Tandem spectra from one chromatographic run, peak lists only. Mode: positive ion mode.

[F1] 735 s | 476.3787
msms = [(200.140, 100), (221.101, 11), (277.076, 6), (413.336, 3), (419.225, 7), (420.160, 15), (421.190, 4), (431.236, 7), (444.110, 3), (458.420, 6), (459.278, 12)]

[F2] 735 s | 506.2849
msms = [(165.033, 12), (241.065, 4), (297.128, 5), (353.191, 46), (405.163, 17), (461.226, 100)]

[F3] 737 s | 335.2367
msms = [(95.086, 34), (109.102, 28), (116.054, 22), (128.954, 22), (137.133, 23), (155.144, 23), (181.028, 97), (231.176, 25), (259.170, 38), (271.207, 28), (277.182, 100), (317.214, 37), (317.250, 36), (318.249, 37)]

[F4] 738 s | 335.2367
msms = [(149.069, 13), (181.027, 8), (203.249, 6), (205.177, 13), (223.085, 23), (261.166, 7), (275.134, 8), (277.222, 46), (279.191, 29), (289.356, 8), (290.307, 11), (303.268, 23), (317.251, 100), (318.222, 18)]

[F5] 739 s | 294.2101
msms = [(107.087, 13), (125.097, 12), (135.082, 10), (142.124, 9), (151.113, 27), (152.108, 14), (153.092, 12), (161.098, 12), (161.134, 11), (170.119, 56), (203.109, 26), (221.119, 64), (259.207, 12), (277.219, 100)]

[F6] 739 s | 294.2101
msms = [(152.094, 3), (170.092, 52), (210.171, 19), (221.118, 57), (224.185, 8), (241.185, 6), (259.185, 11), (276.251, 62), (277.202, 100)]

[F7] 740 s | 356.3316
msms = [(116.054, 27), (285.010, 30), (286.014, 100), (287.009, 38)]

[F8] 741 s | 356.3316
msms = [(149.179, 11), (267.119, 10), (268.037, 31), (269.193, 31), (293.212, 17), (296.270, 13), (307.250, 17), (310.321, 14), (311.267, 51), (323.856, 10), (326.108, 27), (327.174, 12), (338.232, 83), (339.261, 100)]

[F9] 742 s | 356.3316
msms = [(265.164, 15), (267.331, 18), (268.115, 24), (269.188, 19), (271.211, 15), (284.241, 13), (293.177, 20), (296.271, 27), (297.136, 13), (311.335, 72), (326.156, 19), (338.333, 100), (339.252, 47), (340.229, 13)]

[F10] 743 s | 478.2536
msms = [(201.183, 24), (393.002, 12), (394.212, 15), (415.243, 12), (421.105, 24), (422.143, 95), (433.263, 14), (443.295, 20), (446.300, 21), (449.221, 12), (460.554, 60), (461.264, 100), (469.131, 32), (470.142, 65)]

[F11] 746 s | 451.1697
msms = [(244.976, 2), (331.135, 6), (377.184, 3), (387.204, 63), (387.936, 3), (395.089, 100), (395.802, 4), (433.160, 58)]

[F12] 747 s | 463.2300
msms = [(290.124, 3), (298.267, 2), (299.233, 2), (353.173, 13), (354.246, 20), (355.242, 89), (403.325, 3), (406.217, 26), (407.230, 100), (417.281, 4), (428.476, 4), (431.188, 3), (445.331, 17), (446.397, 14)]

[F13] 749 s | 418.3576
msms = [(316.142, 11), (348.201, 8), (355.387, 14), (358.321, 28), (359.246, 16), (361.335, 8), (362.221, 27), (363.153, 26), (372.250, 16), (373.277, 18), (386.260, 26), (387.204, 18), (400.242, 42), (401.203, 100)]

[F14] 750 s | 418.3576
msms = [(210.202, 9), (316.275, 9), (358.198, 21), (359.210, 18), (363.044, 22), (372.316, 17), (373.252, 52), (382.316, 7), (386.212, 24), (387.182, 13), (388.272, 8), (400.201, 53), (401.304, 100), (402.301, 16)]

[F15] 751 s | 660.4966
msms = [(175.156, 26), (231.203, 51), (233.089, 26), (271.102, 22), (289.118, 63), (291.184, 25), (347.175, 100), (349.294, 24), (405.278, 77), (463.341, 45), (465.407, 23), (579.479, 37), (596.466, 39), (643.355, 30)]

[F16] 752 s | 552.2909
msms = [(331.134, 3), (387.197, 15), (395.106, 19), (433.159, 10), (451.169, 100)]

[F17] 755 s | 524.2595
msms = [(375.194, 4), (405.195, 4), (435.704, 4), (451.222, 100), (469.092, 67), (479.272, 17), (480.413, 6), (481.304, 19), (482.196, 91), (483.130, 5), (492.300, 19), (506.229, 68), (507.162, 97), (515.519, 6)]

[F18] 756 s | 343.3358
msms = [(240.167, 8), (242.951, 25), (255.136, 7), (261.255, 7), (280.226, 63), (283.220, 7), (295.251, 24), (297.160, 8), (298.259, 19), (308.140, 13), (311.207, 7), (312.992, 10), (325.195, 43), (326.214, 100)]

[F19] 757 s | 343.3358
msms = [(243.140, 17), (261.234, 6), (280.215, 49), (283.148, 12), (287.160, 4), (295.168, 16), (297.324, 4), (298.326, 10), (308.248, 9), (311.274, 7), (312.992, 18), (315.195, 7), (325.273, 44), (326.297, 100)]

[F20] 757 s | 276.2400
msms = [(119.085, 11), (121.102, 10), (135.118, 15), (147.118, 21), (149.134, 20), (159.117, 8), (161.134, 34), (163.113, 7), (163.150, 15), (175.150, 23), (217.196, 14), (231.212, 13), (241.197, 42), (259.208, 100)]

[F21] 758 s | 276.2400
msms = [(135.078, 7), (146.970, 3), (149.013, 6), (161.149, 12), (173.083, 3), (175.141, 6), (189.234, 3), (217.271, 4), (231.255, 7), (241.110, 28), (248.233, 3), (258.274, 8), (259.156, 100), (259.762, 4)]

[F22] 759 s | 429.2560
msms = [(98.985, 100), (105.070, 3), (149.046, 12), (167.056, 4), (175.149, 3), (208.955, 30), (219.141, 4), (233.159, 3), (249.282, 3), (315.125, 3), (341.022, 13), (359.031, 47), (383.283, 4), (411.292, 5)]

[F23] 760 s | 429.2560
msms = [(219.231, 8), (229.128, 7), (233.231, 11), (285.214, 8), (318.996, 48), (341.027, 100), (359.054, 9), (369.210, 9), (373.227, 22), (383.408, 48), (393.294, 18), (397.128, 8), (411.256, 97), (412.423, 15)]

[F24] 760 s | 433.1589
msms = [(98.985, 6), (117.011, 6), (147.022, 2), (147.118, 7), (189.166, 1), (210.952, 1), (215.146, 2), (223.054, 2), (245.000, 13), (279.118, 2), (321.032, 9), (347.084, 1), (377.096, 19), (433.159, 100)]

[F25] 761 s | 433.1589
msms = [(147.015, 3), (159.095, 2), (215.149, 7), (223.007, 5), (244.935, 8), (279.075, 18), (320.964, 50), (322.881, 10), (335.106, 5), (347.138, 3), (377.049, 100), (415.360, 4), (416.424, 6), (433.160, 14)]

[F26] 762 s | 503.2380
msms = [(135.118, 5), (149.038, 7), (165.033, 11), (217.101, 100), (235.112, 3), (241.065, 6), (297.128, 9), (315.139, 7), (353.191, 23), (371.202, 4), (391.111, 3), (447.174, 49), (503.237, 47)]

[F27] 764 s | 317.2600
msms = [(155.026, 28), (175.969, 17), (177.098, 12), (233.135, 16), (245.172, 11), (257.215, 10), (261.148, 39), (271.272, 17), (279.251, 10), (281.173, 9), (285.254, 18), (289.154, 18), (299.197, 100), (300.210, 50)]

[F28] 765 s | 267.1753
msms = [(95.086, 16), (97.066, 7), (98.985, 100), (109.102, 10), (137.134, 8), (155.145, 13), (207.103, 8), (209.192, 9), (211.150, 8), (225.128, 6), (231.214, 7), (249.186, 8), (249.223, 9), (253.183, 10)]

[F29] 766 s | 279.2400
msms = [(95.087, 60), (99.081, 48), (109.102, 48), (123.118, 35), (135.118, 21), (137.134, 26), (147.118, 100), (149.134, 20), (163.150, 23), (165.129, 65), (181.160, 20), (243.213, 48), (261.224, 94), (262.227, 28)]

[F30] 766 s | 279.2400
msms = [(81.110, 5), (147.056, 9), (149.056, 5), (151.085, 5), (163.107, 16), (165.083, 21), (167.139, 5), (181.191, 5), (223.112, 5), (233.163, 9), (243.169, 38), (244.261, 6), (261.190, 100), (262.169, 17)]

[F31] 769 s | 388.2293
msms = [(163.035, 17), (261.248, 13), (262.161, 27), (278.201, 10), (296.229, 12), (331.153, 16), (332.137, 100), (333.018, 14), (342.245, 52), (343.179, 71), (344.275, 82), (352.318, 13), (370.283, 44), (371.188, 86)]

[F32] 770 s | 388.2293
msms = [(163.096, 11), (261.213, 13), (262.202, 28), (278.257, 14), (296.290, 11), (325.295, 11), (331.150, 22), (332.119, 71), (342.281, 37), (343.160, 62), (344.249, 100), (352.202, 10), (370.256, 32), (371.209, 64)]

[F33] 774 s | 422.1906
msms = [(307.367, 4), (315.021, 3), (362.272, 7), (366.256, 11), (377.282, 9), (380.380, 3), (390.209, 3), (404.464, 27), (405.292, 100)]

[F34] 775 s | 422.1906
msms = [(301.360, 2), (345.219, 5), (349.189, 3), (362.275, 3), (363.330, 2), (364.925, 5), (366.276, 7), (377.393, 9), (394.294, 4), (402.306, 4), (404.224, 41), (405.186, 100), (413.924, 7)]

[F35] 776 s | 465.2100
msms = [(259.062, 47), (387.136, 13), (391.391, 14), (402.401, 15), (403.357, 12), (405.170, 88), (406.242, 23), (409.111, 90), (429.970, 17), (433.184, 31), (436.049, 72), (446.351, 15), (447.358, 100), (448.356, 50)]

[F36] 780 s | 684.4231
msms = [(280.202, 2), (349.112, 20), (387.198, 3), (405.158, 100), (429.116, 10)]

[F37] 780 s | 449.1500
msms = [(99.027, 7), (120.983, 3), (147.118, 5), (179.049, 4), (189.167, 2), (260.995, 45), (337.027, 32), (345.221, 3), (354.198, 2), (393.090, 100), (414.340, 3), (415.325, 3), (432.350, 5), (449.152, 86)]

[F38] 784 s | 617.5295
msms = [(320.310, 27), (501.253, 10), (532.388, 12), (544.444, 9), (554.236, 17), (561.565, 13), (572.468, 20), (573.436, 17), (581.544, 20), (582.443, 15), (585.190, 10), (599.170, 61), (600.403, 100), (601.252, 19)]

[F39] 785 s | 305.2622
msms = [(139.139, 7), (151.138, 44), (179.117, 9), (191.125, 8), (231.101, 5), (245.230, 5), (249.203, 14), (263.176, 6), (269.221, 10), (270.183, 5), (273.290, 15), (277.166, 16), (287.286, 100), (288.306, 61)]

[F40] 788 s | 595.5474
msms = [(388.739, 16), (481.268, 20), (502.207, 54), (535.665, 28), (538.411, 72), (539.432, 33), (563.390, 45), (564.502, 20), (575.515, 28), (576.533, 34), (577.481, 58), (578.302, 100), (586.447, 26), (587.609, 18)]

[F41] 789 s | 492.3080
msms = [(194.960, 100), (405.236, 6), (429.413, 8), (436.236, 2), (437.278, 4), (447.197, 41), (450.192, 5), (456.330, 2), (457.392, 5), (460.281, 4), (474.174, 20), (475.334, 15), (483.173, 3), (483.978, 7)]

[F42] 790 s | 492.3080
msms = [(194.959, 100), (347.200, 4), (429.351, 5), (432.245, 4), (436.227, 4), (447.297, 39), (448.325, 5), (450.201, 5), (457.397, 4), (460.400, 4), (471.511, 5), (474.446, 24), (475.374, 16), (483.712, 13)]

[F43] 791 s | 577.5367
msms = [(429.164, 9), (491.159, 9), (505.573, 9), (510.263, 9), (517.248, 9), (532.558, 14), (541.466, 16), (545.336, 21), (558.289, 13), (559.518, 100), (560.294, 30), (561.506, 9), (566.012, 25), (568.992, 59)]

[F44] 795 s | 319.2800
msms = [(167.198, 70), (171.087, 22), (177.181, 37), (179.036, 14), (189.165, 15), (203.112, 13), (235.147, 16), (259.211, 10), (261.202, 26), (277.233, 28), (287.241, 57), (301.160, 100), (302.361, 13), (303.348, 8)]

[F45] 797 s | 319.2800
msms = [(155.173, 8), (245.085, 8), (247.278, 7), (249.188, 11), (259.314, 20), (261.240, 23), (263.026, 14), (269.019, 28), (273.236, 22), (274.193, 8), (286.195, 15), (288.309, 7), (301.139, 100), (302.182, 22)]

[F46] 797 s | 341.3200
msms = [(95.086, 63), (109.065, 26), (109.102, 48), (137.098, 31), (179.145, 28), (182.119, 37), (249.223, 29), (251.167, 41), (265.218, 32), (269.176, 56), (277.218, 53), (324.220, 89), (324.988, 29), (341.318, 100)]

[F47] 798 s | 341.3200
msms = [(182.080, 9), (269.181, 4), (278.255, 11), (281.243, 12), (285.206, 4), (293.247, 35), (294.257, 5), (296.211, 100), (299.258, 7), (306.300, 5), (309.193, 4), (323.208, 32), (324.199, 56), (325.235, 4)]

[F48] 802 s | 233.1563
msms = [(95.127, 9), (121.081, 26), (135.149, 20), (149.155, 12), (159.099, 15), (163.128, 7), (173.144, 9), (175.034, 6), (177.108, 23), (187.150, 9), (191.150, 18), (197.100, 15), (205.223, 66), (215.164, 100)]

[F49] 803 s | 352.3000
msms = [(170.057, 53), (287.063, 60), (320.235, 100)]

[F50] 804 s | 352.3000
msms = [(222.094, 8), (280.313, 13), (288.789, 10), (292.166, 7), (293.290, 7), (294.250, 53), (295.106, 9), (306.253, 11), (316.341, 12), (317.272, 17), (320.254, 100), (324.322, 21), (334.277, 89), (335.361, 51)]

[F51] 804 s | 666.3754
msms = [(147.119, 4), (215.145, 7), (223.054, 18), (271.208, 11), (279.117, 19), (321.030, 3), (335.179, 8), (377.097, 3), (397.064, 3), (433.158, 27), (453.127, 20), (509.190, 52), (565.254, 7), (621.316, 100)]

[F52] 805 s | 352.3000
msms = [(252.126, 11), (278.274, 8), (289.314, 15), (292.267, 17), (293.146, 9), (294.294, 84), (296.208, 10), (302.240, 12), (307.223, 24), (316.253, 20), (317.263, 8), (320.306, 91), (334.266, 100), (335.313, 91)]

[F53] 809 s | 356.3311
msms = [(222.279, 9), (227.245, 6), (238.223, 10), (254.227, 10), (266.293, 8), (267.216, 12), (268.232, 13), (283.273, 15), (284.304, 73), (293.360, 10), (311.222, 24), (318.390, 45), (326.144, 8), (338.358, 100)]

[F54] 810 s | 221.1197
msms = [(109.104, 3), (123.127, 2), (137.128, 4), (147.060, 2), (151.130, 3), (161.031, 38), (163.135, 5), (165.050, 11), (179.132, 4), (193.164, 2), (203.046, 100)]

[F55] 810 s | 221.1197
msms = [(137.058, 2), (161.077, 46), (165.030, 13), (179.161, 3), (193.148, 3), (203.087, 100)]

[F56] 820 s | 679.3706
msms = [(280.236, 33), (320.379, 100), (336.280, 21), (366.286, 25), (382.230, 25), (578.420, 23), (623.418, 23), (633.988, 38), (647.423, 25), (659.045, 21), (661.300, 59), (662.442, 34), (671.149, 33), (677.408, 22)]

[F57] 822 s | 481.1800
msms = [(113.001, 2), (165.033, 9), (181.028, 4), (195.044, 46), (283.112, 4), (313.123, 11), (369.054, 11), (369.186, 14), (425.117, 100), (481.180, 44)]

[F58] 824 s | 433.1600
msms = [(98.985, 31), (147.118, 19), (161.134, 2), (163.017, 2), (189.165, 2), (208.955, 3), (210.952, 4), (215.145, 3), (223.054, 5), (245.000, 29), (279.117, 4), (321.032, 10), (377.095, 15), (433.159, 100)]

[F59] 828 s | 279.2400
msms = [(109.026, 2), (119.112, 2), (149.136, 4), (151.018, 5), (163.141, 4), (165.183, 4), (170.184, 6), (175.172, 3), (184.219, 4), (189.238, 5), (221.222, 19), (245.233, 52), (262.296, 9), (263.203, 100)]

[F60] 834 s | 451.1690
msms = [(387.228, 14), (395.156, 100), (396.006, 2), (433.195, 13)]

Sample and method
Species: Mus musculus
Mass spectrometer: LTQ Orbitrap Velos
Preparation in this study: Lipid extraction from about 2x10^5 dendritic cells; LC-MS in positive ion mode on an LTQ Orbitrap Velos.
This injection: time: 0 h; method: lipidomics, positive mode, LTQ Orbitrap Velos; material: dendritic cells; treatment: untreated
Dataset: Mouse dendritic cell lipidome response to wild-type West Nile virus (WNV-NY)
